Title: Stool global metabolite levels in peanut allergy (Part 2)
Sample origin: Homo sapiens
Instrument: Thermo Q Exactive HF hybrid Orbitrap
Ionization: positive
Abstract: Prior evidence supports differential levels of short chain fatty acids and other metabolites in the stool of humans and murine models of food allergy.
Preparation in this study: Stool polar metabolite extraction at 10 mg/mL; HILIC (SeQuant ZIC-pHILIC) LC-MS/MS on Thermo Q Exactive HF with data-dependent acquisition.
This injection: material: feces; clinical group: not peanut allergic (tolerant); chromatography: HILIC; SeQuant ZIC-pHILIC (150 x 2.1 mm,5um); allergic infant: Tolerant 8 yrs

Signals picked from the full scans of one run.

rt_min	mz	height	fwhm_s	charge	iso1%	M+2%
8.37	251.102	1.5e5	55	-	-	-
8.37	214.107	1.5e5	15	-	-	-
8.37	273.107	1.4e5	14	-	-	-
8.37	237.088	1.4e5	8	-	-	-
8.37	272.124	1.3e5	28	-	-	-
8.40	239.138	7.9e5	19	-	-	-
8.40	187.037	7.1e5	14	-	-	-
8.40	273.146	6.0e5	16	-	-	-
8.40	234.133	5.8e5	22	-	-	-
8.40	162.096	4.9e5	8	-	-	-
8.40	205.044	4.6e5	17	-	-	-
8.40	285.146	4.2e5	20	-	-	-
8.40	288.227	4.1e5	14	1	27	-
8.40	202.108	3.7e5	11	-	-	-
8.40	288.230	3.7e5	16	-	-	-
8.40	146.061	3.1e5	9	-	-	-
8.40	111.056	2.3e5	8	-	-	-
8.40	204.123	2.2e5	8	-	-	-
8.40	157.097	2.1e5	24	-	-	-
8.40	286.141	1.7e5	30	-	-	-
8.40	162.113	1.7e5	11	-	-	-
8.40	181.098	1.6e5	40	-	-	-
8.40	243.099	1.6e5	14	-	-	-
8.40	172.061	1.5e5	14	-	-	-
8.40	113.000	1.5e5	11	-	-	-
8.40	363.175	1.4e5	19	-	-	-
8.40	289.051	1.3e5	14	-	-	-
8.40	268.128	1.3e5	13	-	-	-
8.40	284.123	1.3e5	19	-	-	-
8.42	273.143	6.4e5	16	-	-	-
8.42	195.113	4.8e5	30	-	-	-
8.42	252.097	3.7e5	14	-	-	-
8.42	332.147	3.5e5	19	-	-	-
8.42	248.112	3.4e5	36	-	-	-
8.42	145.119	3.2e5	10	-	-	-
8.42	332.151	3.1e5	17	-	-	-
8.42	236.114	2.7e5	30	-	-	-
8.42	225.121	2.5e5	8	-	-	-
8.42	267.136	2.0e5	14	-	-	-
8.42	211.109	1.7e5	29	-	-	-
8.42	260.112	1.5e5	62	-	-	-
8.42	163.133	1.5e5	43	-	-	-
8.42	313.138	1.3e5	29	-	-	-
8.42	160.108	1.3e5	14	-	-	-
8.42	192.087	1.3e5	15	-	-	-
8.42	213.098	1.3e5	31	-	-	-
8.45	182.093	8.2e5	14	-	-	-
8.45	129.103	7.9e5	17	-	-	-
8.45	260.148	6.7e5	16	-	-	-
8.45	240.143	3.2e5	14	-	-	-
8.45	252.099	3.2e5	16	-	-	-
8.45	111.056	2.9e5	8	-	-	-
8.45	213.123	2.7e5	24	-	-	-
8.45	196.061	2.7e5	21	-	-	-
8.45	342.201	1.8e5	21	-	-	-
8.45	268.167	1.8e5	8	-	-	-
8.45	295.167	1.6e5	34	-	-	-
8.45	238.084	1.6e5	11	-	-	-
8.45	223.144	1.3e5	29	-	-	-
8.45	272.114	1.3e5	39	-	-	-
8.47	259.130	7.6e5	31	-	-	-
8.47	213.124	3.7e5	19	-	-	-
8.47	160.061	3.3e5	15	-	-	-
8.47	236.112	2.4e5	24	-	-	-
8.47	267.132	1.8e5	26	-	-	-
8.47	227.115	1.5e5	14	-	-	-
8.47	254.115	1.4e5	26	-	-	-
8.47	193.170	1.3e5	30	-	-	-
8.50	260.150	7.9e5	8	-	-	-
8.50	241.131	5.4e5	28	1	12	-
8.50	243.124	4.0e5	14	-	-	-
8.50	198.023	3.7e5	11	-	-	-
8.50	196.061	3.4e5	14	-	-	-
8.50	145.120	2.6e5	8	-	-	-
8.50	159.092	2.2e5	6	-	-	-
8.50	218.138	1.8e5	24	-	-	-
8.50	145.061	1.7e5	9	-	-	-
8.50	168.087	1.7e5	15	-	-	-
8.50	225.113	1.7e5	9	-	-	-
8.50	262.130	1.6e5	48	-	-	-
8.50	299.162	1.5e5	32	-	-	-
8.50	225.122	1.4e5	16	-	-	-
8.53	173.043	4.8e5	13	-	-	-
8.53	243.122	3.9e5	17	-	-	-
8.53	178.108	2.8e5	18	-	-	-
8.53	198.021	2.5e5	12	-	-	-
8.53	296.133	2.1e5	16	-	-	-
8.53	244.079	2.1e5	22	-	-	-
8.53	254.112	1.8e5	17	-	-	-
8.53	157.098	1.7e5	11	-	-	-
8.53	245.188	1.7e5	12	-	-	-
8.53	244.092	1.6e5	18	-	-	-
8.53	227.113	1.4e5	15	-	-	-
8.53	123.056	1.3e5	31	-	-	-
8.55	277.117	1.8e5	18	-	-	-
8.55	296.136	1.5e5	16	-	-	-
8.55	119.017	1.5e5	10	-	-	-
8.55	257.148	1.5e5	30	-	-	-
8.55	172.097	1.5e5	41	-	-	-
8.55	342.204	1.5e5	16	-	-	-
8.55	179.107	1.4e5	11	-	-	-
8.55	245.185	1.3e5	19	-	-	-
8.58	194.049	6.6e5	19	-	-	-
8.58	186.113	5.8e5	15	-	-	-
8.58	148.061	5.5e5	16	-	-	-
8.58	186.077	5.5e5	19	-	-	-
8.58	256.117	4.9e5	24	-	-	-
8.58	241.128	4.6e5	24	1	15	-
8.58	244.081	4.4e5	15	-	-	-
8.58	277.120	1.8e5	18	-	-	-
8.58	257.151	1.6e5	24	-	-	-
8.58	244.094	1.6e5	15	-	-	-
8.58	225.111	1.6e5	19	-	-	-
8.58	136.043	1.5e5	15	-	-	-
8.58	167.082	1.3e5	29	-	-	-
8.60	253.117	4.5e5	20	-	-	-
8.60	228.086	4.4e5	15	-	-	-
8.60	228.136	1.4e5	31	-	-	-
8.62	256.119	6.0e5	18	-	-	-
8.62	128.071	1.3e5	26	-	-	-
8.65	156.077	5.6e5	15	-	-	-
8.65	217.119	5.3e5	19	-	-	-
8.65	253.120	4.0e5	19	-	-	-
8.65	197.093	3.8e5	27	-	-	-
8.65	135.102	3.0e5	41	-	-	-
8.65	221.114	2.3e5	26	-	-	-
8.65	162.077	2.3e5	15	-	-	-
8.65	270.096	1.5e5	53	-	-	-
8.65	170.101	1.3e5	27	-	-	-
8.65	296.073	1.3e5	15	-	-	-
8.67	208.118	2.7e5	22	-	-	-
8.67	172.072	2.5e5	13	-	-	-
8.67	240.099	2.4e5	15	-	-	-
8.67	245.115	1.9e5	29	-	-	-
8.67	210.075	1.8e5	19	-	-	-
8.67	389.126	1.7e5	19	-	-	-
8.67	244.128	1.7e5	36	-	-	-
8.67	331.232	1.5e5	39	-	-	-
8.67	204.124	1.5e5	20	-	-	-
8.67	173.056	1.5e5	18	-	-	-
8.67	228.134	1.5e5	30	-	-	-
8.67	144.066	1.3e5	23	-	-	-
8.70	228.088	5.2e5	14	-	-	-
8.70	406.152	5.0e5	16	1	27	-
8.70	406.148	4.6e5	18	1	29	-
8.70	176.129	4.2e5	19	-	-	-
8.70	275.122	2.4e5	33	-	-	-
8.70	185.093	2.2e5	20	-	-	-
8.70	188.112	2.1e5	16	-	-	-
8.70	257.123	1.5e5	28	-	-	-
8.70	209.130	1.3e5	32	-	-	-
8.70	171.077	1.3e5	11	-	-	-
8.72	204.603	5.3e5	12	-	-	-
8.72	194.103	3.7e5	27	-	-	-
8.72	217.119	3.6e5	6	-	-	-
8.72	249.125	3.1e5	16	-	-	-
8.72	240.097	3.0e5	13	-	-	-
8.72	130.050	2.5e5	9	-	-	-
8.72	144.983	2.4e5	55	-	-	-
8.72	389.121	2.2e5	15	-	-	-
8.72	182.068	1.9e5	18	-	-	-
8.72	386.227	1.7e5	19	-	-	-
8.72	158.082	1.7e5	28	-	-	-
8.72	251.104	1.6e5	25	-	-	-
8.72	131.046	1.3e5	15	-	-	-
8.75	175.072	4.8e5	9	-	-	-
8.75	244.130	1.6e5	30	-	-	-
8.75	185.093	1.6e5	18	-	-	-
8.75	198.088	1.4e5	24	-	-	-
8.75	81.045	1.4e5	11	-	-	-
8.77	249.122	2.3e5	18	-	-	-
8.77	210.077	1.8e5	20	-	-	-
8.77	386.231	1.6e5	16	-	-	-
8.77	176.049	1.6e5	16	-	-	-
8.77	182.068	1.5e5	15	-	-	-
8.77	222.089	1.4e5	12	-	-	-
8.80	234.096	4.2e5	20	1	16	-
8.80	221.112	2.3e5	22	-	-	-
8.80	199.070	1.6e5	9	-	-	-
8.82	234.098	6.7e5	17	1	10	-
8.82	118.051	4.0e5	11	-	-	-
8.82	213.095	4.0e5	15	-	-	-
8.82	100.040	3.9e5	12	-	-	-
8.82	217.119	3.3e5	8	-	-	-
8.82	203.140	2.9e5	6	-	-	-
8.82	199.069	2.4e5	9	-	-	-
8.82	199.109	1.8e5	16	-	-	-
8.82	112.076	1.7e5	12	-	-	-
8.82	183.077	1.6e5	24	-	-	-
8.82	227.140	1.5e5	24	-	-	-
8.82	168.030	1.3e5	16	-	-	-
8.82	208.119	1.3e5	15	-	-	-
8.82	180.102	1.3e5	19	-	-	-
8.85	276.157	6.2e5	16	-	-	-
8.85	276.154	6.1e5	16	-	-	-
8.85	173.093	5.4e5	10	-	-	-
8.85	280.138	5.3e5	15	-	-	-
8.85	257.114	4.7e5	9	-	-	-
8.85	139.018	4.1e5	34	-	-	-
8.85	283.130	3.2e5	21	-	-	-
